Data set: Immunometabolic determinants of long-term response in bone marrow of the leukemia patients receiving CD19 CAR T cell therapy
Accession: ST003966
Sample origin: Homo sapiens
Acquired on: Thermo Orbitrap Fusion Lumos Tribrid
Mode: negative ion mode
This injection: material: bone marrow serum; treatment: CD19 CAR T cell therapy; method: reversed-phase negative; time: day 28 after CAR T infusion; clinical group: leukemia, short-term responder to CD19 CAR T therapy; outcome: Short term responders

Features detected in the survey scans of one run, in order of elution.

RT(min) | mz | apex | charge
13.39 | 619.2896 | 9.7e5 | -
13.39 | 126.8810 | 8.1e5 | -
13.39 | 128.9749 | 7.3e5 | -
13.39 | 172.8679 | 5.2e5 | -
13.39 | 666.2721 | 4.0e5 | 1
13.39 | 162.9825 | 2.7e5 | -
13.39 | 329.8284 | 2.6e5 | -
13.39 | 379.1903 | 2.2e5 | -
13.39 | 181.9769 | 1.8e5 | -
13.40 | 349.8669 | 3.1e5 | -
13.40 | 335.8619 | 2.8e5 | -
13.40 | 386.8409 | 2.5e5 | -
13.40 | 110.9844 | 2.0e5 | -
13.40 | 289.8856 | 1.9e5 | -
13.41 | 711.2697 | 5.5e5 | -
13.42 | 152.9786 | 4.1e5 | -
13.42 | 472.8339 | 2.1e5 | -
13.43 | 326.9034 | 1.8e5 | -
13.43 | 136.8629 | 6.8e5 | -
13.43 | 187.9288 | 2.7e5 | -
13.43 | 310.8552 | 2.7e5 | -
13.43 | 524.7736 | 1.8e5 | 1
13.44 | 180.8997 | 1.2e6 | -
13.44 | 258.9157 | 4.5e5 | -
13.44 | 240.9109 | 2.5e5 | -
13.44 | 455.7872 | 2.4e5 | -
13.44 | 466.8172 | 2.1e5 | -
13.44 | 523.7745 | 2.0e5 | -
13.45 | 285.9085 | 5.7e5 | -
13.45 | 128.8781 | 5.2e5 | -
13.45 | 321.8722 | 3.0e5 | -
13.45 | 231.8712 | 2.5e5 | -
13.45 | 257.9135 | 2.2e5 | -
13.46 | 136.9098 | 8.6e5 | -
13.46 | 170.8709 | 7.7e5 | -
13.46 | 320.8866 | 7.0e5 | -
13.46 | 188.9331 | 4.4e5 | -
13.46 | 182.8967 | 3.9e5 | -
13.46 | 105.9359 | 2.8e5 | -
13.46 | 385.8332 | 2.6e5 | -
13.46 | 404.8465 | 2.0e5 | -
13.47 | 233.9308 | 7.8e5 | -
13.47 | 326.8301 | 6.6e5 | 1
13.47 | 521.7740 | 5.4e5 | 1
13.47 | 340.8357 | 3.8e5 | -
13.47 | 334.8635 | 3.2e5 | -
13.47 | 144.9432 | 3.2e5 | -
13.47 | 138.9069 | 2.9e5 | -
13.47 | 350.8583 | 2.1e5 | -
13.47 | 599.7173 | 2.1e5 | -
13.47 | 437.8145 | 2.1e5 | -
13.47 | 183.9132 | 2.0e5 | -
13.47 | 456.7863 | 2.0e5 | -
13.48 | 123.9464 | 6.2e5 | -
13.48 | 365.8843 | 3.5e5 | -
13.48 | 482.7894 | 3.2e5 | 1
13.48 | 566.7716 | 1.8e5 | -
13.50 | 498.7842 | 6.9e5 | 1
13.50 | 305.8608 | 3.7e5 | -
13.50 | 187.8611 | 3.7e5 | -
13.50 | 434.1432 | 3.1e5 | -
13.50 | 199.8869 | 1.8e5 | -
13.51 | 453.7868 | 6.2e5 | -
13.51 | 160.8421 | 5.2e5 | -
13.51 | 162.8391 | 5.2e5 | -
13.51 | 375.8434 | 4.7e5 | -
13.51 | 297.8273 | 4.3e5 | -
13.51 | 197.8898 | 4.2e5 | -
13.51 | 469.7815 | 3.0e5 | -
13.51 | 275.8795 | 2.7e5 | -
13.51 | 356.8305 | 2.6e5 | -
13.51 | 237.9304 | 2.2e5 | -
13.51 | 263.8660 | 2.1e5 | -
13.51 | 153.9000 | 1.8e5 | -
13.51 | 143.9355 | 1.8e5 | -
13.52 | 209.9268 | 6.3e5 | -
13.52 | 207.9186 | 3.7e5 | -
13.52 | 189.8581 | 2.5e5 | -
13.52 | 274.8587 | 2.1e5 | -
13.54 | 178.9778 | 7.8e5 | -
13.54 | 229.8743 | 6.6e5 | -
13.54 | 191.9364 | 1.9e5 | -
13.56 | 118.9268 | 3.5e5 | -
13.57 | 420.8416 | 3.8e5 | -
13.57 | 466.7947 | 2.1e5 | -
13.57 | 348.8594 | 2.0e5 | -
13.58 | 135.9020 | 6.8e5 | -
13.58 | 424.1145 | 5.5e5 | 1
13.58 | 221.8425 | 3.0e5 | -
13.58 | 122.8941 | 2.6e5 | -
13.58 | 199.8984 | 2.4e5 | -
13.59 | 217.8655 | 1.2e6 | -
13.59 | 252.9163 | 4.0e5 | -
13.59 | 219.8455 | 4.0e5 | -
13.59 | 197.9024 | 2.7e5 | -
13.59 | 242.8875 | 2.5e5 | -
13.59 | 219.8626 | 1.9e5 | -
13.60 | 414.0857 | 5.7e5 | 1
13.60 | 137.8990 | 2.1e5 | -
13.60 | 420.7896 | 1.8e5 | -
